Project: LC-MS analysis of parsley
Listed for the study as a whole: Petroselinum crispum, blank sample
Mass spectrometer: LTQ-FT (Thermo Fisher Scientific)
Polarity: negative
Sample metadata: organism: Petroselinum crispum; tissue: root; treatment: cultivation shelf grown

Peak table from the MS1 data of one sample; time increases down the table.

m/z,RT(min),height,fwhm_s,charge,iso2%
517.7213,45.63,8.4e4,33,-,-
614.7434,45.63,7.7e4,33,-,-
845.2147,45.66,1.8e6,28,2,-
1127.7907,45.66,1.5e6,31,1,-
609.1451,45.71,7.6e6,40,1,3
563.1400,45.71,4.3e6,35,1,3
991.2741,45.78,6.1e5,18,1,15
625.2136,45.78,1.1e5,16,1,7
579.2086,45.82,2.7e5,14,1,-
383.1348,45.82,8.8e4,16,1,-
611.1980,45.86,9.2e4,16,1,-
429.1404,45.86,7.9e4,18,1,-
1021.2847,45.97,1.4e5,20,1,16
413.1453,46.04,7.9e4,17,1,-
1157.3026,46.08,1.2e5,19,1,19
1203.3069,46.11,9.6e4,17,1,22
593.2090,46.11,8.4e4,17,1,5
703.2817,46.15,2.2e5,13,1,6
1187.3131,46.15,1.1e5,15,1,22
639.1555,46.18,2.4e6,15,1,4
593.1510,46.18,6.9e5,15,1,4
1233.3168,46.18,5.2e5,11,1,22
656.1466,46.18,1.2e5,15,1,-
489.1978,46.33,7.7e4,15,1,-
687.2284,46.57,4.9e6,15,1,6
1375.4720,46.57,8.7e4,13,1,37
701.2084,46.57,8.1e4,19,1,9
639.1556,46.60,1.9e6,19,1,4
593.1506,46.60,1.6e6,19,1,4
1187.3130,46.60,5.5e5,15,1,21
1281.3901,46.60,4.9e5,13,1,28
1233.3190,46.60,3.9e5,13,1,24
656.1470,46.64,1.3e5,19,1,8
1073.3748,46.67,9.9e4,12,1,18
479.2136,46.70,2.4e5,12,1,-
613.2139,46.74,1.0e5,30,1,-
563.1772,46.80,1.6e5,15,1,4
789.2252,46.80,9.3e4,36,1,10
463.2551,46.80,7.6e4,11,1,-
1243.3037,46.86,9.5e4,17,1,25
1299.7945,46.98,8.0e4,11,1,-
649.1400,47.02,8.3e6,18,1,5
605.1508,47.02,1.4e6,18,1,4
1299.2918,47.02,9.2e5,14,1,24
541.1561,47.02,8.1e5,17,1,3
1191.3082,47.02,2.3e5,13,1,23
974.2172,47.02,1.2e5,13,2,-
647.1826,47.06,1.5e5,17,1,7
1107.2856,47.10,8.0e4,15,1,13
593.1878,47.13,1.3e5,15,1,-
617.2241,47.16,8.5e4,16,1,-
417.1766,47.29,9.2e4,14,1,-
687.2284,47.36,7.7e5,18,1,5
431.0982,47.40,7.1e5,14,1,1
863.2043,47.40,9.2e4,12,1,13
773.2287,47.43,1.0e6,14,1,8
727.2239,47.43,2.3e5,16,1,9
735.2134,47.49,4.6e5,11,1,8
955.3253,47.53,1.6e5,25,1,19
898.3642,47.53,1.1e5,9,1,13
1081.2485,47.53,7.5e4,22,1,20
679.1515,47.55,7.6e4,14,1,-
467.2135,47.59,2.6e5,14,1,-
1117.3642,47.62,1.6e5,13,1,20
813.3091,47.62,1.4e5,17,1,12
651.1553,47.70,2.8e6,18,1,5
643.0972,47.70,4.5e5,17,1,4
741.2041,47.70,9.1e4,14,1,-
605.1508,47.74,3.7e6,46,1,4
649.6419,47.74,6.9e5,11,-,-
1065.3119,47.77,1.1e5,14,1,-
1299.7925,47.81,9.0e5,37,1,8
975.2185,47.85,1.7e6,35,1,2
649.1400,47.89,1.6e7,42,-,-
964.8368,47.89,9.3e4,42,-,-
962.2559,47.89,9.2e4,42,-,-
1299.2327,47.93,2.2e5,28,-,-
562.9559,47.93,9.4e4,42,-,-
612.6507,47.93,7.8e4,42,-,-
1120.6267,47.93,7.7e4,37,-,-
1299.2891,48.00,4.1e6,30,1,23
517.7203,48.03,9.2e4,42,-,-
974.7162,48.07,3.1e6,35,-,-
843.1053,48.07,1.0e5,44,-,-
750.2111,48.07,8.1e4,40,-,-
561.1993,48.07,7.8e4,42,-,-
614.7448,48.11,8.5e4,42,-,-
649.1247,48.14,9.4e4,37,-,-
650.1430,48.17,4.0e6,42,-,-
974.2144,48.17,3.2e6,35,-,-
975.7207,48.17,6.7e5,35,1,-
1065.3116,48.32,1.5e5,17,1,15
1329.3034,48.43,4.4e5,15,1,24
989.2223,48.43,2.2e5,13,2,-
1004.2276,48.51,1.3e5,14,2,-
923.2991,48.54,9.1e4,16,1,16
485.1667,48.58,1.2e5,16,1,-
935.2628,48.71,7.7e4,12,1,18
1078.2530,48.75,8.6e4,22,1,20
383.1348,48.78,9.5e4,16,1,-
